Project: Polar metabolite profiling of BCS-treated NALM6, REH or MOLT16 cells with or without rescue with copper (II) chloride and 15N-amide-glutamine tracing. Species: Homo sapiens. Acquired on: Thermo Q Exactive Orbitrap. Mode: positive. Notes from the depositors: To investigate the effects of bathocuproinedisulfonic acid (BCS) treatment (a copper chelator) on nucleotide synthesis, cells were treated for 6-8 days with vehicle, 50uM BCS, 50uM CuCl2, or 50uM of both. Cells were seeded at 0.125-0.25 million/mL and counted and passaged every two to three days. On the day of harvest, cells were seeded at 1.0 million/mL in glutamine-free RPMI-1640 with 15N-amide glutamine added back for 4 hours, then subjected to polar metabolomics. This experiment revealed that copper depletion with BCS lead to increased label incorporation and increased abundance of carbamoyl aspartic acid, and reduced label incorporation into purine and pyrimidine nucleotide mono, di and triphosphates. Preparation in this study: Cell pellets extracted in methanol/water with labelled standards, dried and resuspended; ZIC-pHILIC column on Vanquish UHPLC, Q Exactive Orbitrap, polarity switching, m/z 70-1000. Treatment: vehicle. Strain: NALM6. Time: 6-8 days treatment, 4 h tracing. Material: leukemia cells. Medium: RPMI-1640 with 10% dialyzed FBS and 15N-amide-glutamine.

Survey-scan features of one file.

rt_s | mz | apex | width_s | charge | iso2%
451 | 453.173 | 9.2e4 | 13 | - | -
451 | 457.111 | 8.2e4 | 13 | - | -
451 | 198.149 | 7.3e4 | 84 | - | -
451 | 221.065 | 6.9e4 | 12 | - | -
451 | 150.103 | 6.6e4 | 13 | - | -
451 | 175.072 | 6.6e4 | 19 | - | -
451 | 280.161 | 6.4e4 | 36 | - | -
451 | 388.086 | 6.4e4 | 19 | - | -
451 | 533.131 | 6.3e4 | 12 | - | -
451 | 467.007 | 6.3e4 | 24 | - | -
451 | 167.093 | 5.8e4 | 13 | - | -
452 | 98.071 | 6.4e5 | 22 | - | -
452 | 119.049 | 5.8e5 | 15 | - | -
452 | 209.044 | 3.4e5 | 31 | - | -
452 | 144.096 | 2.8e5 | 13 | - | -
452 | 301.030 | 2.3e5 | 24 | - | -
452 | 229.154 | 1.8e5 | 21 | - | -
452 | 143.034 | 1.8e5 | 28 | - | -
452 | 183.029 | 1.7e5 | 21 | - | -
452 | 110.071 | 1.5e5 | 25 | - | -
452 | 284.069 | 1.4e5 | 18 | - | -
452 | 129.092 | 1.3e5 | 13 | - | -
452 | 194.113 | 1.0e5 | 15 | - | -
452 | 271.061 | 7.0e4 | 28 | - | -
452 | 630.045 | 7.0e4 | 22 | - | -
452 | 288.195 | 6.9e4 | 174 | - | -
452 | 380.153 | 6.7e4 | 9 | - | -
452 | 199.060 | 6.6e4 | 19 | - | -
452 | 131.082 | 5.4e4 | 50 | - | -
454 | 147.044 | 6.8e5 | 13 | - | -
454 | 187.072 | 6.2e5 | 24 | - | -
454 | 321.127 | 3.5e5 | 21 | - | -
454 | 263.060 | 1.8e5 | 22 | - | -
454 | 169.061 | 1.7e5 | 19 | - | -
454 | 256.092 | 1.4e5 | 21 | - | -
454 | 703.007 | 1.1e5 | 25 | - | -
454 | 150.076 | 9.7e4 | 27 | - | -
454 | 388.034 | 8.5e4 | 27 | - | -
454 | 547.128 | 8.2e4 | 13 | - | -
454 | 155.071 | 7.7e4 | 9 | - | -
454 | 87.044 | 7.6e4 | 30 | - | -
454 | 263.056 | 7.3e4 | 12 | - | -
454 | 75.100 | 5.6e4 | 61 | - | -
455 | 227.055 | 6.6e5 | 24 | - | -
455 | 113.023 | 2.0e5 | 22 | - | -
455 | 140.082 | 1.8e5 | 73 | - | -
455 | 377.087 | 1.6e5 | 13 | - | -
455 | 203.055 | 7.3e4 | 10 | - | -
455 | 115.087 | 7.1e4 | 15 | - | -
455 | 71.013 | 5.5e4 | 21 | - | -
455 | 181.050 | 5.4e4 | 18 | - | -
456 | 197.045 | 4.3e5 | 24 | - | -
456 | 308.132 | 4.2e5 | 27 | 1 | -
456 | 153.066 | 2.6e5 | 16 | - | -
456 | 389.030 | 2.1e5 | 21 | - | -
456 | 263.064 | 1.9e5 | 16 | - | -
456 | 150.128 | 1.3e5 | 101 | - | -
456 | 389.117 | 1.3e5 | 31 | - | -
456 | 399.068 | 1.3e5 | 13 | - | -
456 | 366.137 | 1.0e5 | 22 | - | -
456 | 137.060 | 9.1e4 | 13 | - | -
456 | 326.083 | 8.5e4 | 31 | - | -
456 | 267.046 | 6.2e4 | 16 | - | -
456 | 134.071 | 5.7e4 | 22 | - | -
456 | 170.093 | 5.6e4 | 24 | - | -
458 | 399.144 | 1.3e5 | 27 | - | -
458 | 390.119 | 1.1e5 | 35 | - | -
458 | 185.045 | 1.1e5 | 27 | - | -
458 | 127.087 | 9.8e4 | 95 | - | -
458 | 166.098 | 8.1e4 | 77 | - | -
458 | 318.117 | 8.1e4 | 24 | - | -
458 | 85.028 | 7.0e4 | 84 | - | -
458 | 142.086 | 5.8e4 | 34 | - | -
459 | 217.082 | 6.1e5 | 25 | - | -
459 | 382.133 | 4.2e5 | 30 | 1 | -
459 | 234.076 | 2.0e5 | 83 | - | -
459 | 279.070 | 1.8e5 | 24 | - | -
459 | 198.076 | 6.4e4 | 15 | - | -
459 | 127.039 | 6.3e4 | 16 | - | -
459 | 228.058 | 5.4e4 | 13 | - | -
459 | 191.034 | 5.3e4 | 13 | - | -
461 | 201.051 | 2.6e5 | 24 | - | -
461 | 435.206 | 1.4e5 | 21 | - | -
461 | 163.075 | 7.1e4 | 134 | - | -
461 | 163.039 | 6.4e4 | 27 | - | -
461 | 135.102 | 5.7e4 | 25 | - | -
462 | 302.086 | 1.4e5 | 40 | - | -
462 | 208.104 | 7.4e4 | 10 | - | -
462 | 343.232 | 5.7e4 | 10 | - | -
464 | 75.055 | 7.7e4 | 30 | - | -
464 | 218.085 | 5.8e4 | 12 | - | -
465 | 126.055 | 1.3e5 | 74 | - | -
465 | 308.036 | 1.0e5 | 16 | - | -
465 | 426.123 | 8.1e4 | 36 | - | -
465 | 498.083 | 6.1e4 | 16 | - | -
465 | 161.165 | 5.6e4 | 33 | - | -
467 | 261.060 | 2.6e5 | 48 | - | -
467 | 286.054 | 2.2e5 | 18 | - | -
467 | 329.046 | 1.8e5 | 28 | - | -
467 | 148.097 | 1.0e5 | 13 | - | -
467 | 123.092 | 7.3e4 | 67 | - | -
467 | 213.087 | 5.9e4 | 42 | - | -
467 | 338.340 | 5.4e4 | 13 | - | -
468 | 252.008 | 9.2e4 | 37 | - | -
468 | 299.086 | 7.0e4 | 25 | - | -
470 | 164.056 | 6.9e5 | 70 | - | -
470 | 318.078 | 4.4e5 | 21 | 1 | -
470 | 130.123 | 1.0e5 | 68 | - | -
470 | 334.052 | 6.5e4 | 9 | - | -
470 | 146.118 | 5.7e4 | 16 | - | -
471 | 289.054 | 2.9e5 | 30 | 1 | -
471 | 242.066 | 1.3e5 | 37 | - | -
471 | 257.026 | 1.3e5 | 22 | - | -
471 | 170.045 | 8.0e4 | 39 | - | -
473 | 89.035 | 3.6e5 | 22 | - | -
473 | 144.066 | 3.2e5 | 43 | - | -
473 | 290.086 | 2.2e5 | 21 | - | -
473 | 252.107 | 2.0e5 | 50 | - | -
473 | 302.242 | 6.7e4 | 53 | - | -
473 | 430.090 | 6.2e4 | 24 | - | -
473 | 110.024 | 5.9e4 | 25 | - | -
474 | 317.096 | 1.3e5 | 36 | - | -
474 | 308.096 | 9.2e4 | 55 | - | -
474 | 371.091 | 6.7e4 | 22 | - | -
476 | 274.102 | 5.8e5 | 19 | 1 | -
476 | 246.000 | 4.2e5 | 34 | - | -
476 | 327.102 | 1.9e5 | 31 | - | -
476 | 251.987 | 8.1e4 | 31 | - | -
477 | 319.112 | 1.0e5 | 22 | - | -
477 | 117.018 | 7.2e4 | 39 | - | -
477 | 231.061 | 7.0e4 | 21 | - | -
477 | 317.046 | 6.4e4 | 13 | - | -
477 | 380.147 | 6.1e4 | 10 | - | -
477 | 157.033 | 6.0e4 | 21 | - | -
477 | 146.165 | 5.9e4 | 43 | - | -
479 | 229.081 | 5.2e5 | 19 | 1 | -
479 | 362.085 | 7.0e4 | 10 | - | -
479 | 222.061 | 6.2e4 | 22 | - | -
480 | 236.014 | 5.9e5 | 31 | - | -
480 | 359.107 | 3.6e5 | 16 | 1 | -
480 | 385.127 | 2.1e5 | 15 | - | -
480 | 205.082 | 1.7e5 | 18 | - | -
480 | 209.049 | 1.5e5 | 40 | - | -
480 | 188.056 | 1.3e5 | 27 | - | -
480 | 296.071 | 1.2e5 | 28 | - | -
480 | 301.052 | 8.9e4 | 48 | - | -
482 | 387.121 | 2.0e5 | 15 | - | -
482 | 347.107 | 1.4e5 | 22 | - | -
482 | 146.081 | 1.1e5 | 30 | - | -
482 | 319.019 | 6.2e4 | 21 | - | -
483 | 164.067 | 1.7e5 | 58 | - | -
483 | 198.089 | 1.3e5 | 12 | - | -
483 | 194.118 | 1.1e5 | 102 | - | -
483 | 204.050 | 7.2e4 | 28 | - | -
483 | 597.971 | 7.1e4 | 10 | - | -
483 | 128.082 | 5.8e4 | 9 | - | -
483 | 282.057 | 5.3e4 | 18 | - | -
485 | 112.039 | 2.0e5 | 58 | - | -
485 | 370.073 | 1.2e5 | 22 | - | -
485 | 244.128 | 9.4e4 | 16 | - | -
485 | 287.086 | 7.5e4 | 43 | - | -
485 | 259.092 | 7.3e4 | 30 | - | -
485 | 130.061 | 5.4e4 | 39 | - | -
485 | 230.174 | 5.3e4 | 18 | - | -
486 | 232.081 | 6.5e5 | 30 | 1 | -
486 | 245.126 | 3.0e5 | 16 | - | -
486 | 329.060 | 1.5e5 | 10 | - | -
486 | 351.042 | 1.2e5 | 7 | - | -
486 | 261.107 | 1.0e5 | 18 | - | -
486 | 328.021 | 7.5e4 | 31 | - | -
486 | 224.076 | 7.2e4 | 10 | - | -
488 | 149.027 | 6.9e5 | 13 | - | -
488 | 247.128 | 4.4e5 | 12 | - | -
488 | 348.091 | 2.5e5 | 28 | - | -
488 | 215.055 | 1.7e5 | 27 | - | -
488 | 186.076 | 1.1e5 | 48 | - | -
488 | 330.080 | 8.3e4 | 48 | - | -
488 | 525.147 | 6.0e4 | 9 | - | -
489 | 810.129 | 3.6e5 | 15 | 1 | 35
489 | 245.076 | 2.0e5 | 30 | - | -
489 | 384.091 | 1.8e5 | 16 | - | -
489 | 74.024 | 1.1e5 | 15 | - | -
489 | 386.048 | 8.6e4 | 15 | - | -
489 | 422.031 | 7.6e4 | 10 | - | -
489 | 188.035 | 7.5e4 | 9 | - | -
489 | 301.101 | 5.8e4 | 16 | - | -
489 | 158.081 | 5.6e4 | 13 | - | -
489 | 832.111 | 5.6e4 | 10 | - | -
491 | 256.045 | 6.2e5 | 24 | 1 | -
491 | 278.026 | 1.2e5 | 10 | - | -
491 | 154.044 | 9.3e4 | 9 | - | -
491 | 167.053 | 7.8e4 | 13 | - | -
492 | 354.082 | 3.0e5 | 21 | - | -
492 | 307.039 | 2.2e5 | 10 | - | -
492 | 288.083 | 7.9e4 | 9 | - | -
492 | 163.080 | 5.6e4 | 22 | - | -
494 | 230.065 | 3.5e5 | 19 | - | -
494 | 123.041 | 1.8e5 | 58 | - | -
494 | 209.003 | 1.7e5 | 22 | - | -
494 | 229.062 | 1.1e5 | 7 | - | -
